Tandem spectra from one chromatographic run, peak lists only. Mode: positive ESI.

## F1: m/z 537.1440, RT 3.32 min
| mass | Abund |
| :--- | :--- |
| 88.012 | 11 |
| 98.983 | 11 |
| 117.000 | 11 |
| 122.070 | 11 |
| 157.130 | 11 |
| 164.118 | 11 |
| 179.037 | 15 |
| 185.128 | 11 |
| 204.105 | 10 |
| 205.016 | 91 |
| 206.020 | 26 |
| 222.127 | 12 |
| 223.027 | 100 |
| 224.025 | 15 |
| 241.039 | 49 |
| 278.990 | 11 |
| 324.141 | 11 |
| 355.121 | 11 |
| 371.080 | 57 |
| 371.182 | 14 |
| 373.077 | 11 |
| 389.096 | 18 |

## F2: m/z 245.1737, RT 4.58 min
| mass | Abund |
| :--- | :--- |
| 103.051 | 17 |
| 111.038 | 13 |
| 116.071 | 19 |
| 117.069 | 14 |
| 118.062 | 16 |
| 120.084 | 15 |
| 128.998 | 16 |
| 130.066 | 15 |
| 133.069 | 14 |
| 146.069 | 13 |
| 159.068 | 100 |
| 160.077 | 16 |
| 168.068 | 15 |
| 172.075 | 72 |
| 173.079 | 25 |
| 175.004 | 17 |
| 176.099 | 14 |
| 186.091 | 15 |
| 191.110 | 13 |
| 214.127 | 17 |
| 222.112 | 13 |
| 245.170 | 56 |

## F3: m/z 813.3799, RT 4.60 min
| mass | Abund |
| :--- | :--- |
| 105.065 | 15 |
| 244.126 | 11 |
| 266.130 | 12 |
| 278.144 | 14 |
| 299.188 | 11 |
| 300.131 | 12 |
| 330.052 | 14 |
| 382.099 | 11 |
| 399.177 | 18 |
| 400.198 | 11 |
| 435.778 | 12 |
| 437.195 | 100 |
| 437.255 | 13 |
| 438.200 | 66 |
| 439.198 | 18 |
| 486.044 | 11 |
| 532.102 | 11 |
| 551.092 | 11 |
| 593.202 | 14 |
| 617.557 | 13 |
| 626.093 | 12 |
| 674.112 | 17 |

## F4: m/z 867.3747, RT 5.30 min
| mass | Abund |
| :--- | :--- |
| 122.055 | 9 |
| 133.069 | 7 |
| 203.106 | 7 |
| 309.201 | 8 |
| 316.185 | 8 |
| 329.041 | 8 |
| 417.305 | 7 |
| 426.061 | 6 |
| 437.193 | 7 |
| 452.306 | 8 |
| 453.167 | 100 |
| 453.262 | 15 |
| 454.172 | 21 |
| 455.173 | 15 |
| 497.118 | 8 |
| 555.815 | 7 |
| 612.499 | 7 |
| 622.189 | 7 |
| 704.642 | 7 |
| 709.182 | 7 |
| 714.039 | 7 |
| 738.898 | 7 |

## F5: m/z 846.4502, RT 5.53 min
| mass | Abund |
| :--- | :--- |
| 119.083 | 16 |
| 120.076 | 6 |
| 159.832 | 10 |
| 209.116 | 6 |
| 281.134 | 10 |
| 282.138 | 9 |
| 299.319 | 7 |
| 337.207 | 6 |
| 343.202 | 6 |
| 415.212 | 54 |
| 416.215 | 12 |
| 432.241 | 10 |
| 437.194 | 100 |
| 437.266 | 6 |
| 437.301 | 6 |
| 438.199 | 31 |
| 438.267 | 7 |
| 439.202 | 8 |
| 568.909 | 7 |
| 669.155 | 7 |
| 673.667 | 7 |
| 843.359 | 9 |

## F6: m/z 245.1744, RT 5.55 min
| mass | Abund |
| :--- | :--- |
| 98.971 | 7 |
| 100.967 | 9 |
| 105.065 | 8 |
| 109.102 | 8 |
| 126.011 | 7 |
| 128.164 | 8 |
| 129.842 | 7 |
| 130.061 | 22 |
| 143.086 | 8 |
| 145.054 | 7 |
| 158.061 | 13 |
| 159.066 | 100 |
| 160.044 | 9 |
| 160.070 | 14 |
| 161.069 | 7 |
| 162.100 | 10 |
| 172.076 | 49 |
| 173.081 | 13 |
| 197.117 | 9 |
| 201.159 | 9 |
| 202.102 | 8 |
| 245.172 | 12 |

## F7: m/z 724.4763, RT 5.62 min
| mass | Abund |
| :--- | :--- |
| 89.056 | 10 |
| 198.907 | 15 |
| 226.154 | 10 |
| 242.114 | 12 |
| 309.128 | 12 |
| 309.285 | 11 |
| 313.308 | 10 |
| 376.039 | 11 |
| 380.811 | 11 |
| 386.710 | 15 |
| 423.276 | 12 |
| 436.896 | 10 |
| 437.149 | 13 |
| 437.195 | 100 |
| 437.885 | 13 |
| 438.196 | 45 |
| 439.193 | 13 |
| 455.169 | 17 |
| 490.926 | 11 |
| 496.996 | 10 |
| 552.161 | 10 |
| 673.333 | 12 |

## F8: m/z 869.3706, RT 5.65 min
| mass | Abund |
| :--- | :--- |
| 172.040 | 7 |
| 180.063 | 8 |
| 251.164 | 12 |
| 273.112 | 8 |
| 284.201 | 8 |
| 288.203 | 9 |
| 437.194 | 64 |
| 437.288 | 9 |
| 438.197 | 21 |
| 438.255 | 9 |
| 439.201 | 8 |
| 451.969 | 7 |
| 453.169 | 100 |
| 454.172 | 36 |
| 454.241 | 6 |
| 455.166 | 18 |
| 456.170 | 13 |
| 516.921 | 8 |
| 527.792 | 8 |
| 576.798 | 7 |
| 818.203 | 6 |
| 866.568 | 6 |

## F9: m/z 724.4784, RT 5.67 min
| mass | Abund |
| :--- | :--- |
| 135.007 | 9 |
| 184.070 | 11 |
| 187.135 | 8 |
| 288.287 | 8 |
| 309.155 | 8 |
| 337.219 | 7 |
| 353.072 | 8 |
| 381.099 | 7 |
| 437.194 | 100 |
| 437.989 | 9 |
| 438.194 | 43 |
| 439.191 | 15 |
| 445.140 | 8 |
| 454.164 | 9 |
| 477.024 | 8 |
| 489.341 | 8 |
| 552.857 | 7 |
| 574.185 | 8 |
| 610.921 | 8 |
| 618.471 | 8 |
| 625.302 | 8 |
| 651.199 | 8 |

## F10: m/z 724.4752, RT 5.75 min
| mass | Abund |
| :--- | :--- |
| 85.100 | 10 |
| 133.060 | 7 |
| 164.931 | 7 |
| 175.122 | 7 |
| 184.137 | 8 |
| 259.146 | 6 |
| 262.900 | 7 |
| 275.086 | 7 |
| 276.099 | 6 |
| 292.161 | 6 |
| 314.381 | 8 |
| 409.235 | 7 |
| 410.184 | 7 |
| 412.260 | 7 |
| 437.193 | 100 |
| 438.198 | 53 |
| 439.195 | 13 |
| 441.013 | 6 |
| 455.170 | 8 |
| 491.136 | 6 |
| 499.049 | 7 |
| 513.139 | 7 |

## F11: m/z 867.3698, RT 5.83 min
| mass | Abund |
| :--- | :--- |
| 110.066 | 6 |
| 137.084 | 7 |
| 281.119 | 6 |
| 283.125 | 10 |
| 325.126 | 6 |
| 335.195 | 6 |
| 381.038 | 7 |
| 437.196 | 26 |
| 438.193 | 9 |
| 448.330 | 6 |
| 453.166 | 100 |
| 454.087 | 9 |
| 454.169 | 12 |
| 454.222 | 12 |
| 455.167 | 10 |
| 543.172 | 7 |
| 562.342 | 6 |
| 607.568 | 8 |
| 621.028 | 6 |
| 690.199 | 8 |
| 842.937 | 6 |
| 862.673 | 9 |

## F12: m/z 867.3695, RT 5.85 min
| mass | Abund |
| :--- | :--- |
| 144.060 | 11 |
| 272.967 | 11 |
| 279.189 | 13 |
| 328.054 | 10 |
| 328.230 | 11 |
| 361.242 | 11 |
| 365.140 | 11 |
| 391.065 | 10 |
| 393.316 | 11 |
| 419.244 | 11 |
| 437.195 | 28 |
| 438.198 | 13 |
| 452.923 | 13 |
| 453.166 | 100 |
| 454.170 | 36 |
| 455.167 | 24 |
| 456.162 | 11 |
| 484.192 | 11 |
| 514.090 | 16 |
| 605.538 | 11 |
| 607.548 | 14 |
| 629.165 | 11 |

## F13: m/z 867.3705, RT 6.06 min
| mass | Abund |
| :--- | :--- |
| 122.057 | 3 |
| 195.001 | 3 |
| 273.821 | 3 |
| 354.185 | 3 |
| 382.903 | 3 |
| 384.277 | 3 |
| 437.190 | 10 |
| 438.201 | 3 |
| 444.435 | 3 |
| 452.657 | 4 |
| 453.166 | 100 |
| 453.251 | 4 |
| 453.499 | 3 |
| 454.167 | 32 |
| 455.167 | 16 |
| 466.137 | 4 |
| 480.350 | 4 |
| 511.717 | 3 |
| 559.941 | 4 |
| 603.255 | 3 |
| 607.887 | 3 |
| 649.084 | 3 |

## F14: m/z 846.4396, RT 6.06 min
| mass | Abund |
| :--- | :--- |
| 119.084 | 50 |
| 120.089 | 7 |
| 135.078 | 28 |
| 167.023 | 7 |
| 184.069 | 13 |
| 268.147 | 7 |
| 277.114 | 7 |
| 279.123 | 9 |
| 281.138 | 36 |
| 282.139 | 10 |
| 348.763 | 7 |
| 415.211 | 86 |
| 416.218 | 33 |
| 431.799 | 7 |
| 432.226 | 19 |
| 433.237 | 9 |
| 437.191 | 100 |
| 437.260 | 7 |
| 437.339 | 8 |
| 438.206 | 7 |
| 540.882 | 7 |
| 550.526 | 8 |

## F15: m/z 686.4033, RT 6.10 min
| mass | Abund |
| :--- | :--- |
| 98.983 | 12 |
| 119.089 | 9 |
| 164.923 | 10 |
| 270.187 | 100 |
| 271.144 | 15 |
| 271.187 | 20 |
| 272.199 | 94 |
| 272.294 | 15 |
| 273.201 | 18 |
| 287.153 | 11 |
| 299.147 | 9 |
| 299.263 | 10 |
| 321.241 | 9 |
| 326.913 | 9 |
| 407.840 | 8 |
| 411.502 | 12 |
| 437.195 | 50 |
| 438.190 | 15 |
| 440.750 | 9 |
| 473.123 | 9 |
| 538.056 | 9 |
| 601.182 | 10 |

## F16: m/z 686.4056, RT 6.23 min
| mass | Abund |
| :--- | :--- |
| 89.109 | 4 |
| 164.929 | 4 |
| 173.084 | 6 |
| 184.831 | 5 |
| 248.942 | 4 |
| 251.735 | 5 |
| 270.185 | 51 |
| 271.188 | 11 |
| 272.200 | 100 |
| 272.291 | 5 |
| 273.204 | 28 |
| 274.204 | 4 |
| 274.283 | 5 |
| 377.169 | 4 |
| 437.190 | 8 |
| 438.207 | 4 |
| 439.197 | 4 |
| 439.246 | 6 |
| 568.332 | 4 |
| 623.474 | 4 |
| 640.223 | 4 |
| 683.316 | 4 |

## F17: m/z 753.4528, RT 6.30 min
| mass | Abund |
| :--- | :--- |
| 135.078 | 8 |
| 135.113 | 9 |
| 138.054 | 9 |
| 174.877 | 9 |
| 247.244 | 8 |
| 259.092 | 8 |
| 311.203 | 7 |
| 339.253 | 9 |
| 358.245 | 8 |
| 389.156 | 8 |
| 391.177 | 8 |
| 401.168 | 7 |
| 437.193 | 100 |
| 438.197 | 30 |
| 439.196 | 14 |
| 455.173 | 8 |
| 465.811 | 8 |
| 468.096 | 8 |
| 481.209 | 7 |
| 491.097 | 7 |
| 579.115 | 7 |
| 645.292 | 7 |

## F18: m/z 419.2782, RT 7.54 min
| mass | Abund |
| :--- | :--- |
| 86.093 | 17 |
| 93.066 | 16 |
| 115.075 | 16 |
| 122.068 | 16 |
| 132.121 | 13 |
| 135.078 | 14 |
| 138.087 | 14 |
| 141.054 | 15 |
| 142.072 | 13 |
| 145.095 | 15 |
| 156.078 | 15 |
| 171.063 | 16 |
| 231.104 | 16 |
| 241.135 | 16 |
| 275.281 | 15 |
| 293.137 | 15 |
| 295.145 | 14 |
| 321.281 | 16 |
| 331.216 | 14 |
| 335.214 | 23 |
| 347.132 | 14 |
| 419.279 | 100 |

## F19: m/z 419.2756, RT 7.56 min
| mass | Abund |
| :--- | :--- |
| 112.043 | 8 |
| 114.883 | 8 |
| 118.086 | 9 |
| 121.075 | 9 |
| 135.078 | 7 |
| 147.050 | 8 |
| 149.082 | 9 |
| 151.828 | 7 |
| 156.073 | 9 |
| 163.108 | 8 |
| 164.164 | 7 |
| 184.073 | 7 |
| 230.162 | 7 |
| 269.105 | 7 |
| 293.138 | 9 |
| 294.176 | 8 |
| 298.350 | 7 |
| 308.198 | 8 |
| 339.214 | 8 |
| 348.182 | 8 |
| 378.223 | 7 |
| 419.277 | 100 |

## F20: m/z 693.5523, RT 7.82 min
| mass | Abund |
| :--- | :--- |
| 164.920 | 11 |
| 178.995 | 11 |
| 184.072 | 27 |
| 261.067 | 10 |
| 291.109 | 10 |
| 322.244 | 14 |
| 326.304 | 15 |
| 327.195 | 10 |
| 338.067 | 10 |
| 341.269 | 10 |
| 350.267 | 40 |
| 365.308 | 14 |
| 370.382 | 9 |
| 388.218 | 10 |
| 392.275 | 10 |
| 395.247 | 10 |
| 468.372 | 11 |
| 550.520 | 30 |
| 551.514 | 19 |
| 552.534 | 100 |
| 553.538 | 30 |
| 554.544 | 17 |

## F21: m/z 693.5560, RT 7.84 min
| mass | Abund |
| :--- | :--- |
| 184.073 | 46 |
| 253.026 | 15 |
| 267.302 | 14 |
| 301.121 | 16 |
| 307.233 | 15 |
| 341.259 | 20 |
| 350.269 | 21 |
| 361.273 | 16 |
| 372.228 | 17 |
| 391.276 | 18 |
| 392.048 | 19 |
| 393.128 | 14 |
| 393.311 | 15 |
| 417.232 | 25 |
| 425.311 | 19 |
| 432.147 | 15 |
| 506.399 | 16 |
| 550.524 | 68 |
| 551.519 | 33 |
| 552.536 | 100 |
| 553.539 | 56 |
| 554.541 | 25 |

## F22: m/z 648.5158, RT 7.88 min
| mass | Abund |
| :--- | :--- |
| 140.063 | 3 |
| 184.070 | 19 |
| 264.270 | 6 |
| 264.324 | 3 |
| 265.276 | 3 |
| 304.261 | 23 |
| 305.265 | 5 |
| 306.266 | 3 |
| 314.279 | 3 |
| 316.288 | 3 |
| 321.239 | 21 |
| 322.240 | 6 |
| 347.254 | 12 |
| 348.258 | 4 |
| 349.180 | 5 |
| 349.240 | 5 |
| 349.270 | 10 |
| 350.182 | 5 |
| 350.267 | 100 |
| 351.271 | 19 |
| 352.268 | 5 |
| 354.145 | 3 |

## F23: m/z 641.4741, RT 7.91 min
| mass | Abund |
| :--- | :--- |
| 84.047 | 15 |
| 133.083 | 12 |
| 301.725 | 14 |
| 311.137 | 13 |
| 314.029 | 18 |
| 321.242 | 31 |
| 337.205 | 12 |
| 339.219 | 14 |
| 341.181 | 19 |
| 341.239 | 12 |
| 342.117 | 13 |
| 342.150 | 12 |
| 343.220 | 100 |
| 343.262 | 17 |
| 344.227 | 58 |
| 345.154 | 12 |
| 345.202 | 12 |
| 345.237 | 13 |
| 347.214 | 12 |
| 354.332 | 14 |
| 365.226 | 12 |
| 573.047 | 12 |

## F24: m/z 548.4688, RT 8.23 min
| mass | Abund |
| :--- | :--- |
| 88.074 | 9 |
| 119.081 | 9 |
| 142.936 | 8 |
| 162.102 | 10 |
| 163.129 | 9 |
| 219.173 | 100 |
| 220.179 | 12 |
| 236.156 | 10 |
| 237.034 | 8 |
| 259.167 | 8 |
| 270.277 | 58 |
| 271.281 | 28 |
| 271.308 | 14 |
| 277.180 | 12 |
| 288.289 | 14 |
| 363.266 | 10 |
| 366.257 | 9 |
| 397.200 | 9 |
| 416.241 | 9 |
| 465.284 | 10 |
| 545.399 | 9 |
| 548.469 | 87 |

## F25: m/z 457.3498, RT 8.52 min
| mass | Abund |
| :--- | :--- |
| 86.095 | 18 |
| 136.933 | 13 |
| 137.047 | 14 |
| 145.049 | 16 |
| 158.964 | 12 |
| 162.008 | 14 |
| 168.089 | 13 |
| 180.076 | 13 |
| 183.151 | 13 |
| 184.069 | 17 |
| 196.083 | 13 |
| 198.221 | 12 |
| 331.334 | 14 |
| 335.225 | 13 |
| 337.324 | 12 |
| 359.318 | 12 |
| 379.322 | 18 |
| 395.183 | 12 |
| 395.372 | 16 |
| 398.267 | 12 |
| 454.492 | 23 |
| 457.350 | 100 |

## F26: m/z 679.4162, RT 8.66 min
| mass | Abund |
| :--- | :--- |
| 70.026 | 18 |
| 126.053 | 12 |
| 184.073 | 41 |
| 185.071 | 11 |
| 252.266 | 12 |
| 264.266 | 11 |
| 268.137 | 12 |
| 308.997 | 12 |
| 315.185 | 13 |
| 321.240 | 27 |
| 322.231 | 12 |
| 323.184 | 13 |
| 343.312 | 12 |
| 350.271 | 11 |
| 351.187 | 13 |
| 351.247 | 13 |
| 379.272 | 15 |
| 395.297 | 16 |
| 434.198 | 22 |
| 453.223 | 11 |
| 642.698 | 12 |
| 679.418 | 100 |

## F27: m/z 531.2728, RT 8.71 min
| mass | Abund |
| :--- | :--- |
| 91.056 | 19 |
| 119.064 | 14 |
| 119.084 | 100 |
| 133.063 | 27 |
| 165.089 | 13 |
| 203.180 | 12 |
| 205.077 | 12 |
| 214.031 | 15 |
| 227.069 | 12 |
| 230.144 | 15 |
| 234.096 | 12 |
| 236.233 | 14 |
| 247.210 | 17 |
| 263.132 | 19 |
| 274.147 | 13 |
| 293.211 | 13 |
| 330.062 | 13 |
| 333.240 | 14 |
| 375.225 | 13 |
| 498.161 | 13 |
| 528.377 | 15 |
| 529.386 | 20 |

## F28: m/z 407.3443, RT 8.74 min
| mass | Abund |
| :--- | :--- |
| 119.084 | 11 |
| 121.097 | 11 |
| 125.003 | 14 |
| 163.157 | 10 |
| 184.073 | 92 |
| 185.076 | 24 |
| 217.152 | 10 |
| 221.192 | 13 |
| 254.242 | 11 |
| 264.267 | 28 |
| 265.278 | 17 |
| 271.085 | 10 |
| 276.238 | 15 |
| 279.087 | 11 |
| 349.268 | 15 |
| 359.295 | 11 |
| 361.273 | 11 |
| 361.307 | 17 |
| 367.179 | 11 |
| 405.295 | 39 |
| 405.327 | 17 |
| 407.341 | 100 |

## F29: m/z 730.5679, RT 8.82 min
| mass | Abund |
| :--- | :--- |
| 89.056 | 8 |
| 133.083 | 20 |
| 135.112 | 8 |
| 177.113 | 21 |
| 184.072 | 100 |
| 255.265 | 9 |
| 294.305 | 9 |
| 308.265 | 7 |
| 325.277 | 12 |
| 337.275 | 14 |
| 339.292 | 18 |
| 340.318 | 7 |
| 389.309 | 13 |
| 543.494 | 14 |
| 544.498 | 12 |
| 592.549 | 8 |
| 633.582 | 11 |
| 667.496 | 8 |
| 668.503 | 11 |
| 713.551 | 8 |
| 726.576 | 9 |
| 730.565 | 10 |

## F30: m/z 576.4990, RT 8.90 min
| mass | Abund |
| :--- | :--- |
| 86.098 | 17 |
| 102.089 | 15 |
| 138.045 | 19 |
| 139.114 | 13 |
| 141.074 | 18 |
| 149.155 | 15 |
| 184.072 | 16 |
| 187.157 | 14 |
| 196.169 | 13 |
| 200.013 | 13 |
| 219.176 | 28 |
| 230.102 | 16 |
| 264.278 | 14 |
| 266.091 | 13 |
| 291.231 | 35 |
| 298.310 | 94 |
| 299.311 | 24 |
| 361.261 | 14 |
| 365.258 | 14 |
| 400.312 | 13 |
| 422.351 | 16 |
| 576.500 | 100 |

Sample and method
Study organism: Pseudomonas aeruginosa group
Instrument: maXis
Sample: health: cystic fibrosis; setting: pH 7.5; material: sputum culture in artificial CF medium
Project: WinCF pH Experiments
